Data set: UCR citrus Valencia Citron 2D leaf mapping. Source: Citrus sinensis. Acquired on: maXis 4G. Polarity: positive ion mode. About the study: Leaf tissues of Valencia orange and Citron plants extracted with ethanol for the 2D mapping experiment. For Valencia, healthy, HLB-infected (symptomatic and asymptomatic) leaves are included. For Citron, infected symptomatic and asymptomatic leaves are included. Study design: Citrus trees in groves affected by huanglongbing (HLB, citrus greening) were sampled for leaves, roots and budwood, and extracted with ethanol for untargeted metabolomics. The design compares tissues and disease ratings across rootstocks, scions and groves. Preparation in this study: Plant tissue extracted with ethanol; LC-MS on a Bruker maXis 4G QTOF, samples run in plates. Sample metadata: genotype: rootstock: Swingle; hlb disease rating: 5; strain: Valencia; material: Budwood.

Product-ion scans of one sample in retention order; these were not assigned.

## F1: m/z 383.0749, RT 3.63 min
81.069, 14
95.046, 11
105.033, 100
106.036, 9
130.037, 9
190.051, 8
191.064, 10
222.132, 9
254.099, 8
256.115, 11
266.931, 9
269.051, 8
289.054, 8
318.135, 9
323.163, 8
334.280, 8
347.239, 8
362.166, 9

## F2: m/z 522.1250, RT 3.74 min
131.083, 11
199.108, 10
223.204, 9
231.041, 16
237.034, 14
239.156, 8
255.038, 8
274.071, 91
275.071, 34
289.042, 9
293.142, 11
300.086, 8
305.255, 11
323.258, 10
405.188, 8
498.488, 9
519.253, 8
522.125, 100

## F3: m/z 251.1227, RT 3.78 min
103.038, 11
105.032, 49
119.080, 11
133.101, 11
150.008, 16
151.009, 16
153.085, 10
156.039, 11
165.084, 14
178.985, 11
192.995, 10
207.087, 11
213.010, 20
215.060, 14
230.932, 21
234.944, 17
242.103, 11
251.123, 100

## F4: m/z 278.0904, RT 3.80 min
105.071, 40
124.992, 30
129.041, 23
133.062, 67
161.009, 22
161.038, 17
175.028, 20
177.006, 40
189.123, 28
193.037, 27
203.022, 38
226.067, 65
235.073, 100
236.948, 21
244.076, 34
256.071, 17
259.098, 24
269.085, 54

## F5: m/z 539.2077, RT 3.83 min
135.076, 5
165.091, 6
173.131, 8
257.191, 6
273.151, 5
275.199, 5
288.081, 5
293.207, 11
349.093, 5
371.129, 6
393.142, 4
435.156, 5
453.174, 79
454.146, 4
454.181, 10
507.494, 8
507.976, 5
539.207, 100

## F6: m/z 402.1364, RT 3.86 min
170.993, 9
177.007, 12
187.010, 9
187.110, 12
222.085, 11
237.018, 16
261.030, 12
269.084, 15
278.087, 11
289.080, 18
298.081, 19
307.090, 31
320.107, 12
341.103, 12
350.116, 100
352.106, 13
376.689, 12
402.132, 11

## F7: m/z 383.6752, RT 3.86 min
131.016, 1
177.104, 1
216.062, 2
270.099, 1
322.098, 1
351.047, 1
354.654, 1
360.656, 1
361.170, 1
368.665, 4
369.172, 3
369.677, 4
370.672, 1
374.666, 10
375.169, 3
375.672, 1
382.097, 1
383.676, 100

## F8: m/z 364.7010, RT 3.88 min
86.095, 100
136.076, 21
161.134, 10
165.094, 9
167.081, 11
167.108, 11
185.089, 8
193.087, 12
195.105, 9
207.176, 9
242.111, 16
249.124, 9
252.092, 10
285.106, 14
297.190, 11
339.169, 13
345.093, 9
363.184, 9

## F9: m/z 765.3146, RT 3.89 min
173.096, 11
207.064, 11
233.119, 15
359.144, 12
368.673, 11
383.675, 100
384.172, 34
395.174, 17
396.170, 10
521.202, 14
539.206, 14
557.226, 20
728.396, 12
736.344, 12
740.375, 11
752.295, 12
752.375, 13
762.394, 16

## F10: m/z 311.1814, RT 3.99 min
119.082, 7
121.095, 7
169.007, 5
169.098, 7
177.001, 6
177.054, 6
200.999, 7
229.072, 5
259.094, 7
264.016, 10
269.026, 7
273.115, 5
281.090, 7
290.082, 5
293.098, 5
295.105, 6
300.156, 7
311.184, 100

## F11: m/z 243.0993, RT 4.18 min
111.041, 9
129.070, 9
131.047, 10
149.020, 9
159.029, 9
188.065, 8
189.053, 42
198.031, 9
201.001, 8
201.068, 10
203.021, 11
215.085, 14
220.004, 11
221.031, 7
223.042, 13
224.086, 11
239.080, 10
243.097, 100

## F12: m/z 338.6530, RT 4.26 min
122.051, 7
195.137, 5
205.081, 6
230.093, 6
249.127, 7
251.125, 7
256.067, 8
258.117, 11
275.137, 6
277.106, 8
283.079, 6
292.126, 6
297.129, 9
298.096, 8
312.933, 8
327.159, 8
329.121, 7
337.104, 100

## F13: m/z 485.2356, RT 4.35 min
151.075, 2
163.037, 2
197.155, 3
208.084, 2
215.148, 2
259.095, 3
269.071, 4
285.141, 3
327.145, 2
339.174, 3
381.185, 4
399.196, 48
400.203, 11
446.869, 3
463.221, 2
482.737, 4
483.218, 3
485.233, 100

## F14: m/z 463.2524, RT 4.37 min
113.060, 14
127.039, 43
136.081, 14
161.131, 15
167.067, 14
179.146, 20
181.054, 14
197.157, 27
221.148, 19
237.034, 14
261.077, 14
305.172, 21
323.182, 71
341.193, 100
342.197, 29
415.820, 14
418.905, 17
438.686, 14

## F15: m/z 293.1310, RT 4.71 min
98.978, 23
131.031, 23
133.004, 24
143.052, 24
149.010, 40
161.019, 23
162.064, 24
180.071, 40
182.059, 39
194.071, 26
237.091, 46
244.095, 100
252.073, 50
252.096, 34
275.199, 31
280.082, 25
285.136, 25
291.199, 37

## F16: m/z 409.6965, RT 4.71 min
130.062, 12
131.071, 3
199.087, 2
221.088, 4
247.017, 3
249.065, 3
305.055, 2
342.237, 2
343.094, 2
349.153, 2
353.660, 3
365.174, 2
388.673, 2
390.073, 3
393.676, 3
401.803, 2
407.943, 3
409.696, 100

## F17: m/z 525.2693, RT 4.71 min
95.083, 3
109.101, 4
113.090, 3
127.036, 5
133.102, 5
137.097, 10
145.053, 5
145.100, 4
147.082, 5
151.109, 9
175.148, 10
203.138, 8
259.206, 25
260.207, 6
277.215, 100
278.220, 21
443.740, 4
507.255, 7

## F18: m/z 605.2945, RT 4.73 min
133.098, 7
159.117, 5
191.102, 7
213.158, 13
228.191, 13
233.153, 5
267.137, 5
283.165, 9
335.203, 5
343.219, 7
395.260, 4
419.201, 7
441.264, 12
447.237, 100
448.239, 20
473.252, 5
545.277, 14
546.278, 6

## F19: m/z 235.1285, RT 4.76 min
99.975, 10
164.928, 9
168.972, 10
174.982, 7
175.107, 8
212.968, 13
221.044, 11
222.005, 7
229.952, 5
229.988, 16
231.079, 8
235.128, 100

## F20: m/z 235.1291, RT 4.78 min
99.987, 9
159.081, 10
161.082, 6
175.104, 7
189.994, 12
193.040, 10
193.159, 9
194.950, 7
211.987, 10
216.942, 13
219.952, 10
220.006, 12
222.094, 9
229.054, 10
229.954, 9
229.988, 15
231.059, 7
235.128, 100

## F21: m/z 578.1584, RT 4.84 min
308.040, 6
315.091, 6
343.076, 13
357.062, 6
362.050, 5
371.059, 86
372.063, 6
373.127, 8
379.074, 6
380.063, 14
381.073, 6
386.083, 63
387.086, 5
394.098, 18
395.089, 13
401.106, 9
563.639, 8
578.163, 100

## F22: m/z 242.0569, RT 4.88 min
114.061, 27
155.059, 27
176.021, 28
187.039, 34
189.051, 67
190.020, 24
197.004, 23
199.024, 44
212.019, 24
219.040, 24
222.016, 100
223.039, 29
228.035, 44
229.945, 32
231.052, 57
232.099, 26
239.040, 27
240.057, 24

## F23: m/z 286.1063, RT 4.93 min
138.949, 9
159.122, 7
167.066, 12
169.083, 7
171.008, 6
189.048, 8
197.078, 7
199.061, 6
213.072, 6
225.076, 7
253.072, 14
254.147, 7
267.140, 7
267.954, 7
271.082, 37
272.086, 10
273.072, 7
286.109, 100

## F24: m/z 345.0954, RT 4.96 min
148.026, 3
184.073, 4
203.040, 3
241.136, 3
244.944, 3
256.072, 5
267.030, 3
269.045, 9
284.067, 14
285.068, 4
312.064, 11
312.905, 3
313.074, 4
313.131, 3
330.072, 8
331.081, 7
343.116, 10
345.096, 100

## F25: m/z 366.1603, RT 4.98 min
93.069, 6
140.981, 8
156.034, 9
159.000, 8
241.941, 5
259.194, 6
275.037, 8
276.124, 7
277.212, 12
293.057, 8
301.067, 7
311.065, 5
321.059, 10
357.108, 7
357.154, 100
357.653, 13
358.167, 8
366.158, 19

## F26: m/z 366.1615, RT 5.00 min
119.083, 8
121.099, 12
149.013, 7
156.039, 7
158.997, 13
177.007, 12
189.011, 6
191.020, 9
217.039, 7
234.998, 7
261.024, 8
277.187, 7
277.212, 7
293.061, 16
357.062, 6
357.156, 100
357.655, 38
359.153, 6

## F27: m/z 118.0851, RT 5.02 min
116.971, 7
118.035, 7
118.086, 100
118.119, 21

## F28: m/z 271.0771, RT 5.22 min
184.024, 11
191.048, 13
195.013, 20
203.032, 37
215.023, 16
233.037, 63
233.114, 13
233.215, 16
233.254, 11
236.017, 24
242.047, 46
244.028, 21
250.740, 17
251.035, 31
252.061, 100
257.061, 17
260.077, 22
269.077, 20

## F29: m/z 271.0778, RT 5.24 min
93.071, 14
106.089, 17
196.857, 15
221.048, 19
233.036, 41
235.030, 23
241.023, 13
244.053, 16
246.059, 13
248.061, 36
251.039, 100
252.057, 32
254.051, 15
259.064, 23
260.039, 17
260.070, 34
261.072, 13
269.073, 32

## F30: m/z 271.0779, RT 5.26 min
125.009, 43
155.944, 34
196.034, 34
220.021, 53
225.019, 39
228.036, 44
230.249, 45
236.042, 33
241.052, 40
242.036, 55
246.059, 60
247.057, 62
248.058, 64
251.045, 97
252.057, 100
254.035, 34
260.068, 66
261.076, 37

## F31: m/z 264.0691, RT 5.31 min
182.879, 42
184.120, 24
189.009, 23
198.957, 35
204.010, 30
206.012, 30
217.024, 22
218.044, 30
224.164, 28
226.029, 100
233.026, 28
235.034, 76
235.238, 32
244.029, 49
250.059, 49
253.054, 27
256.043, 32
259.919, 28

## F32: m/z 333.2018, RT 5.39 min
76.056, 6
81.072, 6
84.958, 10
85.064, 5
96.088, 5
127.112, 8
149.059, 27
165.041, 5
261.091, 6
279.235, 10
311.053, 5
314.077, 5
315.180, 6
320.386, 5
330.828, 7
331.105, 5
331.184, 38
333.203, 100

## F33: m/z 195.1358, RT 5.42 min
113.041, 10
135.042, 18
149.129, 13
152.028, 29
153.069, 11
155.086, 11
156.105, 12
159.019, 13
161.036, 100
163.035, 21
170.041, 40
173.035, 10
174.056, 11
179.047, 32
182.044, 19
184.063, 12
184.945, 14
193.055, 61

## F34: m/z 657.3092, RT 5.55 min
129.057, 2
169.085, 1
187.097, 2
227.090, 3
227.131, 1
245.137, 5
303.944, 1
359.120, 1
413.178, 15
414.120, 1
414.182, 3
415.186, 2
453.211, 5
454.209, 2
485.257, 2
595.761, 1
631.044, 1
657.309, 100

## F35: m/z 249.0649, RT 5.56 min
180.099, 25
184.971, 25
188.020, 95
197.027, 100
206.052, 34
210.038, 24
219.035, 73
226.049, 44
226.102, 31
228.990, 27
229.026, 39
229.235, 33
235.056, 58
236.034, 34
238.030, 59
238.060, 76
241.027, 25
247.063, 72

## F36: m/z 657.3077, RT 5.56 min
111.043, 2
169.045, 3
187.095, 2
227.081, 2
228.093, 2
267.119, 3
337.106, 2
339.977, 2
359.109, 2
413.103, 1
413.177, 10
414.182, 5
453.210, 7
454.203, 2
515.000, 1
564.991, 1
618.246, 1
657.309, 100

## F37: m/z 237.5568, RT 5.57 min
183.028, 62
188.019, 35
189.878, 43
197.022, 41
204.017, 37
208.984, 56
209.778, 54
210.034, 62
211.023, 71
220.030, 35
226.051, 47
228.042, 48
229.022, 100
230.044, 51
230.984, 34
231.048, 38
235.056, 73
236.048, 35

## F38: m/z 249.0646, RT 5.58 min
132.055, 28
188.021, 59
197.028, 37
200.944, 29
207.030, 30
208.033, 43
211.023, 35
219.039, 100
226.195, 34
228.044, 30
228.799, 31
229.031, 46
230.053, 49
235.052, 46
237.040, 29
238.055, 39
246.041, 30
247.061, 50

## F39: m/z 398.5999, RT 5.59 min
162.069, 5
298.080, 6
315.090, 7
326.081, 7
327.081, 4
343.080, 21
344.087, 8
359.112, 18
360.112, 4
372.070, 21
373.073, 5
380.080, 7
381.044, 4
386.283, 3
387.090, 100
388.092, 9
396.093, 11
397.088, 5

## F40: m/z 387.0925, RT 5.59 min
162.065, 19
261.930, 18
289.336, 18
315.090, 18
316.064, 19
326.761, 22
331.083, 33
343.078, 29
354.365, 14
357.089, 15
359.110, 50
372.078, 15
378.061, 14
379.062, 17
379.102, 19
381.076, 15
384.076, 17
387.090, 100

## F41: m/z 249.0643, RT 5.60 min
172.000, 40
188.022, 55
197.031, 36
198.037, 43
200.942, 40
219.020, 36
226.026, 38
226.055, 90
227.018, 32
228.049, 61
228.745, 43
229.030, 56
230.045, 66
231.048, 43
234.037, 38
235.054, 100
238.051, 48
239.064, 66

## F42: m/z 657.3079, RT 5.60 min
125.098, 2
169.085, 2
187.099, 3
194.123, 1
227.091, 4
245.136, 7
249.840, 1
321.104, 1
337.102, 4
338.105, 2
339.978, 4
359.105, 1
397.083, 2
413.177, 17
414.184, 1
453.209, 5
569.465, 1
657.307, 100

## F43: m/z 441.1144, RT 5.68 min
173.095, 12
200.116, 15
243.093, 12
262.169, 17
269.104, 14
289.127, 12
299.135, 12
321.063, 14
333.875, 14
343.094, 13
355.890, 20
379.114, 14
390.846, 13
400.886, 15
409.445, 14
411.028, 12
411.078, 19
441.120, 100

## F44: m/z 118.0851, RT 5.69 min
76.028, 5
76.933, 12
118.087, 100

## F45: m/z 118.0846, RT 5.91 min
96.996, 11
118.086, 100

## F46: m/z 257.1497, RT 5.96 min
84.964, 3
140.008, 3
142.980, 3
164.084, 3
165.122, 3
174.027, 3
202.125, 4
217.025, 4
227.070, 4
229.048, 12
234.046, 12
235.032, 12
245.073, 4
250.063, 4
252.954, 9
253.063, 9
254.057, 5
257.151, 100

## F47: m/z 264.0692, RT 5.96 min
90.975, 24
156.055, 25
163.068, 40
188.009, 43
193.068, 25
194.023, 34
203.015, 24
212.037, 22
226.031, 89
234.045, 33
235.012, 41
235.037, 32
241.053, 22
244.064, 34
245.051, 24
252.050, 46
253.060, 100
261.058, 43

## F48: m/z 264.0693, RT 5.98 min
112.991, 10
124.016, 14
161.064, 13
188.003, 10
191.781, 13
203.034, 19
212.030, 27
215.950, 11
217.026, 19
226.031, 100
235.034, 50
241.055, 39
243.048, 16
244.032, 63
245.050, 43
247.033, 23
250.061, 43
253.073, 21

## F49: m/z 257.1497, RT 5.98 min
161.064, 8
189.053, 9
190.055, 9
202.026, 11
217.053, 9
217.084, 9
226.032, 16
227.029, 7
227.068, 12
228.027, 16
229.044, 22
234.045, 30
235.039, 8
250.053, 11
252.948, 10
253.067, 13
254.933, 10
257.148, 100

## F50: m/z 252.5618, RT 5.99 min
175.031, 11
182.988, 11
194.014, 12
201.779, 14
209.021, 12
217.114, 11
225.148, 15
226.031, 70
234.052, 10
234.945, 12
235.036, 100
236.022, 10
237.166, 11
241.056, 32
241.087, 13
241.244, 11
250.028, 15
250.061, 33

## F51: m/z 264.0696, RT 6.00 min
167.016, 9
180.946, 15
203.028, 9
208.027, 13
210.931, 9
215.996, 10
217.018, 10
217.747, 8
221.148, 9
226.031, 100
234.039, 13
235.035, 53
241.055, 41
250.059, 31
252.949, 12
253.066, 19
262.054, 23
264.070, 25

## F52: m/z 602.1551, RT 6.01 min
280.990, 9
297.960, 8
341.059, 9
359.071, 11
360.079, 9
374.095, 14
387.041, 9
389.053, 10
389.121, 100
390.132, 24
403.268, 8
432.078, 8
437.077, 9
451.107, 9
463.086, 19
478.805, 8
481.099, 15
536.967, 8

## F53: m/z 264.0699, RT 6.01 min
102.969, 36
165.056, 56
170.044, 40
210.027, 44
214.125, 46
216.974, 37
217.022, 44
226.033, 74
231.941, 47
234.033, 47
235.038, 100
236.039, 39
241.059, 86
243.999, 61
245.039, 84
247.150, 39
250.057, 80
264.067, 86

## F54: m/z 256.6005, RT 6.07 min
107.084, 68
109.101, 37
135.080, 50
147.044, 42
177.053, 68
189.049, 39
202.096, 32
205.049, 90
206.051, 42
217.048, 100
223.966, 34
227.066, 53
229.047, 88
231.098, 46
236.089, 68
244.068, 33
252.961, 43
253.895, 41

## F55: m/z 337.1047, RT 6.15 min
110.066, 8
121.023, 6
130.049, 5
150.989, 5
234.151, 5
240.940, 5
247.160, 8
258.934, 5
259.888, 5
260.902, 6
294.916, 11
302.139, 6
312.926, 7
317.199, 5
321.911, 7
327.661, 6
335.218, 11
337.104, 100

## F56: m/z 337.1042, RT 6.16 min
106.072, 7
117.997, 7
147.082, 8
160.081, 7
214.038, 10
222.023, 11
240.928, 6
250.931, 7
254.932, 10
269.915, 7
276.903, 6
287.118, 7
296.155, 8
314.919, 9
316.085, 9
328.194, 11
335.219, 19
337.103, 100

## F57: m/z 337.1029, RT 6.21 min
75.025, 16
109.099, 17
125.014, 15
157.018, 18
165.066, 15
167.106, 17
174.087, 18
181.117, 18
216.955, 15
248.107, 21
274.056, 15
289.894, 22
290.228, 26
296.250, 19
306.900, 18
312.930, 25
335.175, 30
335.219, 100

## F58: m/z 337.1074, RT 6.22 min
123.120, 4
125.014, 30
127.011, 6
133.100, 5
141.029, 4
190.036, 5
215.079, 4
223.127, 6
226.974, 5
237.083, 4
312.936, 6
314.916, 5
317.208, 5
319.926, 5
326.924, 10
335.178, 5
335.225, 14
337.108, 100

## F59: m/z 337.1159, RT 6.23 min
125.013, 39
126.018, 4
127.010, 9
147.041, 3
153.002, 2
196.048, 3
211.077, 2
229.081, 2
229.117, 2
256.913, 3
290.856, 3
297.031, 2
308.905, 2
312.092, 3
312.926, 3
330.941, 4
335.159, 3
337.119, 100

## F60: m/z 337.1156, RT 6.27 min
83.087, 4
99.079, 4
125.013, 35
127.009, 10
145.096, 3
161.130, 3
215.082, 4
258.896, 3
272.921, 3
276.892, 3
292.898, 4
312.923, 7
314.927, 3
316.095, 4
325.124, 4
327.067, 3
335.217, 6
337.114, 100

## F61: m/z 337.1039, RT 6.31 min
109.066, 6
133.064, 12
187.113, 6
189.124, 5
191.896, 6
216.887, 6
237.101, 13
243.115, 9
261.918, 6
263.086, 6
267.909, 9
299.843, 8
312.921, 11
315.104, 6
329.817, 7
335.094, 9
335.221, 21
337.106, 100

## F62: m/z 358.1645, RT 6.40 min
119.088, 11
131.000, 15
167.025, 17
177.059, 14
188.105, 14
255.938, 15
261.917, 11
291.193, 14
308.905, 11
311.067, 18
312.006, 11
312.055, 11
317.395, 12
328.083, 11
333.015, 12
353.173, 13
354.059, 15
358.167, 100

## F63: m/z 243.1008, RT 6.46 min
95.084, 15
137.970, 15
152.012, 17
154.930, 11
160.042, 14
180.128, 23
187.030, 14
189.054, 39
190.051, 12
197.916, 16
200.070, 12
200.949, 12
201.048, 11
213.058, 31
213.082, 11
225.981, 17
230.924, 14
243.104, 100

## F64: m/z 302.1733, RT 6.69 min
119.093, 13
135.041, 27
161.037, 13
165.056, 13
168.099, 11
178.046, 100
183.087, 12
190.091, 12
192.063, 14
203.089, 11
205.008, 13
214.084, 13
214.922, 16
220.096, 21
246.115, 30
260.128, 12
288.103, 17
302.177, 66

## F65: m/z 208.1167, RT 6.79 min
84.958, 23
125.986, 23
130.051, 19
135.048, 14
137.045, 13
138.056, 15
143.991, 22
152.984, 11
162.001, 11
166.078, 11
175.976, 17
176.041, 11
183.074, 14
184.955, 10
185.098, 100
188.104, 27
194.102, 11
206.109, 13

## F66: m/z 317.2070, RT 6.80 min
79.054, 2
136.010, 2
149.060, 10
194.032, 2
195.063, 2
201.050, 2
202.013, 2
239.094, 3
255.989, 2
259.087, 3
269.115, 3
282.903, 2
294.998, 2
299.204, 2
306.095, 2
315.160, 2
315.191, 2
317.207, 100

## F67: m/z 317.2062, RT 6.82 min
149.020, 6
149.061, 23
150.062, 16
188.147, 7
198.961, 13
225.082, 12
234.893, 11
242.945, 13
250.936, 7
251.112, 8
266.949, 8
269.160, 9
277.911, 12
282.910, 14
299.197, 6
302.079, 10
306.920, 10
317.203, 100

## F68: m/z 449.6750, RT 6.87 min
84.044, 12
130.048, 37
172.962, 3
216.051, 3
252.092, 3
282.096, 3
352.384, 4
405.161, 4
412.154, 7
412.663, 4
418.161, 8
419.298, 3
429.842, 4
430.202, 3
435.839, 4
441.166, 10
446.210, 4
449.675, 100

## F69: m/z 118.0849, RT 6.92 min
117.051, 5
117.957, 10
117.975, 5
118.034, 3
118.085, 100
118.120, 9

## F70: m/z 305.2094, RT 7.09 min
90.976, 12
131.082, 9
169.058, 11
193.051, 14
217.089, 5
218.047, 14
225.023, 8
235.021, 15
236.867, 10
241.892, 8
245.113, 19
251.910, 9
260.102, 12
270.918, 12
305.209, 100

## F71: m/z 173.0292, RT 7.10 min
132.002, 10
143.984, 18
145.065, 9
149.020, 13
149.938, 6
150.013, 100
152.017, 8
154.963, 10
156.964, 13
166.998, 9

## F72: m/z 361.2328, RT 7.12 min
194.122, 9
215.017, 8
243.086, 7
263.918, 7
292.927, 7
296.239, 8
302.875, 7
309.901, 7
311.103, 7
320.888, 8
325.359, 10
326.918, 10
337.150, 7
338.912, 9
354.106, 7
359.179, 7
359.215, 39
361.234, 100

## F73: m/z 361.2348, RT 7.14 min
136.999, 3
207.173, 3
222.939, 4
227.893, 3
241.042, 3
263.057, 4
294.087, 3
294.994, 3
296.150, 3
318.224, 4
323.973, 4
328.107, 4
330.386, 5
330.883, 4
337.059, 3
349.928, 3
359.221, 25
361.234, 100

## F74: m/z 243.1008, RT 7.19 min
131.043, 11
143.050, 8
145.062, 11
175.036, 12
185.050, 10
185.091, 9
187.042, 10
187.068, 8
189.051, 24
190.055, 11
191.019, 9
191.045, 8
201.057, 8
230.016, 8
230.934, 20
232.932, 11
239.933, 7
243.103, 100
